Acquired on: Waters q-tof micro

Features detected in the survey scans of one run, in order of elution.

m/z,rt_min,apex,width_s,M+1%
844.675,6.11,2.3e3,3,-
840.645,6.11,2.0e3,2,-
686.588,6.12,4.4e3,2,37
649.632,6.12,4.3e3,3,-
722.504,6.12,1.8e3,1,-
890.702,6.12,1.6e3,1,-
808.624,6.13,8.9e3,2,59
750.409,6.13,8.0e3,8,-
648.628,6.13,7.8e3,7,-
671.615,6.13,2.7e3,3,29
709.519,6.13,1.5e3,3,-
752.408,6.13,4.9e3,8,46
711.382,6.13,4.4e3,7,46
787.678,6.13,2.4e3,2,20
709.502,6.13,1.5e3,2,-
808.659,6.14,6.1e3,3,-
777.419,6.14,1.7e3,6,-
630.579,6.14,1.5e3,1,-
631.568,6.14,1.6e3,2,-
605.536,6.14,1.5e3,1,-
751.411,6.14,4.6e3,7,-
708.511,6.14,2.9e3,8,-
810.620,6.14,1.9e3,2,-
709.382,6.15,8.8e3,8,50
786.681,6.15,4.3e3,3,62
672.560,6.15,2.3e3,3,-
619.511,6.15,8.0e3,2,39
824.713,6.15,1.5e3,2,-
758.608,6.15,1.1e4,5,49
1048.776,6.15,2.6e3,1,59
810.628,6.15,2.0e3,3,-
780.585,6.15,1.7e3,3,-
563.541,6.16,7.0e3,4,42
946.728,6.16,5.3e3,3,67
656.593,6.16,2.5e3,3,61
774.650,6.16,1.8e3,1,-
581.551,6.16,5.9e3,4,38
620.522,6.16,4.1e3,4,-
788.617,6.16,3.1e3,8,-
753.426,6.16,6.7e3,2,37
593.490,6.16,3.7e3,3,42
854.705,6.16,1.8e3,2,-
537.527,6.17,1.1e4,2,45
555.535,6.17,6.2e3,2,38
942.682,6.17,1.5e3,2,-
538.525,6.17,3.6e3,2,-
656.605,6.17,2.1e3,2,-
789.618,6.18,1.7e3,4,-
631.562,6.18,1.6e3,4,-
367.322,6.18,4.7e3,3,32
878.666,6.18,2.3e3,4,53
314.277,6.18,2.3e3,4,-
1200.071,6.18,1.8e3,2,-
898.714,6.18,1.6e3,2,-
631.571,6.18,1.9e3,2,-
942.696,6.18,1.7e3,2,74
687.534,6.19,7.0e3,3,-
876.649,6.19,5.3e3,2,49
852.691,6.19,4.6e3,2,45
667.607,6.19,3.1e3,4,-
671.561,6.19,9.7e3,3,49
732.592,6.19,4.2e3,2,39
606.555,6.19,3.6e3,4,-
623.560,6.19,2.9e3,4,51
831.712,6.19,2.8e3,3,-
340.293,6.19,1.4e3,5,-
960.668,6.19,2.3e3,2,-
902.736,6.19,2.2e3,3,54
666.604,6.20,6.1e3,3,-
760.596,6.20,4.0e3,5,-
934.649,6.20,2.8e3,3,38
658.614,6.20,1.6e3,3,-
798.683,6.20,7.5e3,3,58
836.641,6.20,2.3e3,3,49
785.631,6.20,1.5e3,5,-
605.552,6.20,8.6e3,5,-
668.620,6.20,4.3e3,4,32
780.674,6.20,3.4e3,3,63
928.753,6.20,2.2e3,3,66
882.637,6.20,2.0e3,3,59
909.656,6.20,1.8e3,2,-
688.534,6.21,2.2e3,2,-
690.687,6.21,2.1e3,2,-
829.737,6.21,1.6e3,2,-
852.647,6.21,1.5e3,2,-
579.536,6.21,1.2e4,3,41
614.575,6.21,1.2e4,3,42
339.291,6.21,6.0e3,4,-
632.633,6.21,5.5e3,2,53
654.617,6.21,2.8e3,3,44
827.700,6.21,1.9e3,3,-
597.543,6.21,1.7e3,3,-
760.614,6.21,5.8e3,3,38
918.698,6.21,3.8e3,3,-
708.508,6.21,2.0e3,2,-
670.602,6.21,1.8e3,3,-
1074.790,6.23,2.4e3,2,85
671.554,6.23,1.8e3,1,-
916.676,6.23,1.6e3,2,60
786.638,6.23,1.5e3,2,36
